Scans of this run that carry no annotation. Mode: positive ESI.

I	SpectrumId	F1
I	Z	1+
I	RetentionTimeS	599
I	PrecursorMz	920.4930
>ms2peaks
• 86.0971	21
• 125.0001	12
• 184.0736	100
• 185.0771	6
• 920.4972	6

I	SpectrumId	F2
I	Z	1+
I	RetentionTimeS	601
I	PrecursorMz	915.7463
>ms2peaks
• 86.0972	11
• 91.9331	6
• 125.0003	5
• 184.0738	50
• 329.1724	3
• 469.3196	32
• 469.3648	100
• 470.3679	23

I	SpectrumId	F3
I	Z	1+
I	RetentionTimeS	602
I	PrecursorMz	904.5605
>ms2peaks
• 86.0971	21
• 91.9293	9
• 91.9353	2
• 125.0002	10
• 184.0737	100
• 185.0767	6
• 198.0896	2
• 904.5690	13

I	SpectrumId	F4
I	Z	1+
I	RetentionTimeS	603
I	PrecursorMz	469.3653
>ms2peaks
• 57.0709	1
• 59.0613	1
• 71.0862	1
• 91.9313	2
• 109.9540	1
• 129.0552	1
• 197.7874	1
• 262.8900	1
• 329.1738	1
• 356.1310	1
• 424.9871	1
• 469.3644	100

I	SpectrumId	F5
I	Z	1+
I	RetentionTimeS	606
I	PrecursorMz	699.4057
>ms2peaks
• 59.0613	100
• 73.0291	5
• 86.0972	3
• 91.9318	32
• 184.0736	14
• 324.9548	3
• 339.7428	4
• 372.8683	3

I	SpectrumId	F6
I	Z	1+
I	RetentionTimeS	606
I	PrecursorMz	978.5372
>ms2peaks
• 86.0972	24
• 91.9328	2
• 104.1072	3
• 125.0003	16
• 184.0737	100
• 185.0770	4
• 642.6553	2
• 671.9274	2
• 730.0166	2
• 799.7271	2
• 978.5375	22

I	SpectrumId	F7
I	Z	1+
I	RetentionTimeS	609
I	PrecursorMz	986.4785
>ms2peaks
• 71.0738	2
• 86.0971	24
• 91.9334	2
• 98.9849	3
• 104.1075	2
• 125.0002	14
• 184.0737	100
• 185.0772	6
• 950.4975	3
• 986.4865	10

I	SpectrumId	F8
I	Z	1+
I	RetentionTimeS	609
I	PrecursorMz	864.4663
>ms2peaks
• 60.0815	4
• 86.0972	23
• 91.9322	5
• 125.0002	12
• 184.0738	100
• 185.0772	6
• 864.4642	10

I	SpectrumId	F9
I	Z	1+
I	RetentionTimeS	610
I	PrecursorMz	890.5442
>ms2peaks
• 86.0972	18
• 125.0002	11
• 184.0737	100
• 185.0773	3
• 890.5450	13

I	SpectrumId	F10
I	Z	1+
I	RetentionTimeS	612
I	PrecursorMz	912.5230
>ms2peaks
• 86.0971	25
• 91.9275	8
• 91.9338	10
• 104.1078	3
• 125.0001	10
• 146.9818	4
• 163.1381	2
• 184.0738	100
• 185.0764	8
• 298.3022	2
• 484.5384	2
• 657.5007	12
• 658.5144	3
• 912.5308	14

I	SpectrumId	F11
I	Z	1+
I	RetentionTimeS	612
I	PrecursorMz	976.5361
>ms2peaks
• 71.0739	2
• 86.0972	20
• 104.1074	2
• 125.0004	13
• 184.0738	100
• 185.0776	3
• 198.0895	3
• 963.4636	2
• 976.5342	20

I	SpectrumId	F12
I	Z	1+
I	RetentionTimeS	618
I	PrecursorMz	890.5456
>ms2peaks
• 86.0972	18
• 125.0002	11
• 184.0737	100
• 185.0771	3
• 890.5456	14

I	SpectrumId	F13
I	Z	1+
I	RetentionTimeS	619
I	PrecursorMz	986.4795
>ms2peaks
• 86.0972	24
• 104.1075	3
• 125.0002	12
• 184.0737	100
• 185.0771	4
• 986.4865	10

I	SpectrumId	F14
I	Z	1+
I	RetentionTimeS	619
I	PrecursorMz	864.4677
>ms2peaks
• 60.0817	3
• 86.0971	23
• 91.9292	8
• 125.0004	11
• 184.0737	100
• 185.0774	7
• 864.4566	10

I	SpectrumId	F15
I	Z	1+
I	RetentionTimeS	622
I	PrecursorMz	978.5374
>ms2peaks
• 71.0738	2
• 86.0973	24
• 91.9297	6
• 125.0004	13
• 184.0738	100
• 185.0775	3
• 198.0897	6
• 978.5424	30

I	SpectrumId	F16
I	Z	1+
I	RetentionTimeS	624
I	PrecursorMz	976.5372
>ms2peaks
• 86.0972	29
• 91.9278	5
• 91.9340	6
• 104.1080	2
• 125.0002	14
• 184.0738	100
• 185.0772	7
• 198.0889	3
• 940.5557	3
• 976.5436	27

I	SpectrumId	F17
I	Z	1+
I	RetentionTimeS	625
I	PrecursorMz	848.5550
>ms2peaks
• 59.0611	2
• 60.0816	2
• 86.0972	20
• 91.9293	2
• 125.0004	10
• 184.0737	100
• 185.0775	4
• 848.5529	6

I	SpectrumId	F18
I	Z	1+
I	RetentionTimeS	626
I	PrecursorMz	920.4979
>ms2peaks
• 86.0971	21
• 91.9295	5
• 125.0001	12
• 184.0737	100
• 185.0773	6
• 920.4973	9

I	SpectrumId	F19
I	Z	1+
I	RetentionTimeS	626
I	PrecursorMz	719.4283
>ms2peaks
• 59.0613	9
• 91.9296	50
• 132.0397	6
• 184.0737	37
• 185.0750	5
• 191.8623	6
• 370.9290	7
• 536.1335	6
• 719.4273	100

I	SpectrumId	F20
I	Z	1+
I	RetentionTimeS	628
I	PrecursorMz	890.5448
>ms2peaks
• 71.0738	2
• 86.0971	17
• 91.9314	4
• 104.1075	3
• 125.0002	12
• 184.0737	100
• 185.0771	4
• 890.5436	12

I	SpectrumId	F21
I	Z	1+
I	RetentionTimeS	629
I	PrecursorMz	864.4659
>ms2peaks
• 60.0816	2
• 86.0971	22
• 91.9282	2
• 91.9335	2
• 125.0001	10
• 184.0737	100
• 185.0774	5
• 864.4658	12

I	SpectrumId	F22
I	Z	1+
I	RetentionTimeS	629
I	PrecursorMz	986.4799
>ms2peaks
• 86.0971	22
• 91.9330	4
• 104.1076	2
• 125.0003	13
• 184.0738	100
• 185.0771	6
• 986.4855	12

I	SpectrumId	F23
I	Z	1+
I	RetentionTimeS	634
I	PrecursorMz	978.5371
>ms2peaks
• 86.0972	27
• 91.9281	2
• 91.9339	2
• 104.1076	5
• 125.0004	9
• 184.0737	100
• 185.0776	5
• 198.0888	5
• 920.4929	3
• 942.5496	5
• 978.5325	18

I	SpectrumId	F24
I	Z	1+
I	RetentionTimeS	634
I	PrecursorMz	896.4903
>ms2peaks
• 86.0972	20
• 91.9310	11
• 125.0001	11
• 184.0738	100
• 185.0766	10
• 896.4957	7

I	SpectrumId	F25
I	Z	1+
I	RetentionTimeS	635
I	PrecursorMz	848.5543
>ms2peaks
• 60.0816	4
• 86.0971	19
• 104.1075	3
• 125.0002	12
• 184.0738	100
• 185.0770	4
• 848.5510	6

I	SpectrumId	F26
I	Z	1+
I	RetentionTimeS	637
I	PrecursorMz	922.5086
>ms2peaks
• 86.0972	20
• 91.9288	2
• 125.0002	11
• 184.0738	100
• 185.0778	6
• 922.5089	11

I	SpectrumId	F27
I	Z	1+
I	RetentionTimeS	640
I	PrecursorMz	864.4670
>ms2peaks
• 86.0972	24
• 91.9294	5
• 125.0005	11
• 184.0738	100
• 185.0772	5
• 864.4608	10

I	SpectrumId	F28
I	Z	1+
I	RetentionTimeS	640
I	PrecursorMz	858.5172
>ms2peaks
• 71.0865	2
• 86.0973	20
• 125.0002	11
• 184.0738	100
• 283.0180	4
• 858.5179	4

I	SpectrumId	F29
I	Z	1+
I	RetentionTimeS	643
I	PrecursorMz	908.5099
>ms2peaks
• 86.0973	16
• 88.1127	2
• 91.9288	11
• 125.0001	10
• 184.0737	100
• 908.5056	11

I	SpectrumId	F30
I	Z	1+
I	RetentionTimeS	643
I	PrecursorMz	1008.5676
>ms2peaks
• 86.0972	22
• 125.0003	11
• 184.0738	100
• 198.0890	3
• 723.5374	2
• 894.2477	2
• 928.1346	2
• 935.5547	8
• 936.5739	2
• 972.5714	4
• 973.5756	2
• 1008.5734	11

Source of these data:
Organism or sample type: Homo sapiens
Acquired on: Q-Exactive
Preparation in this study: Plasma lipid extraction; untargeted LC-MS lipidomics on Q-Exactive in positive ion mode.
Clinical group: normal control
Material: plasma
Method: positive mode LC-MS, Q-Exactive
Title: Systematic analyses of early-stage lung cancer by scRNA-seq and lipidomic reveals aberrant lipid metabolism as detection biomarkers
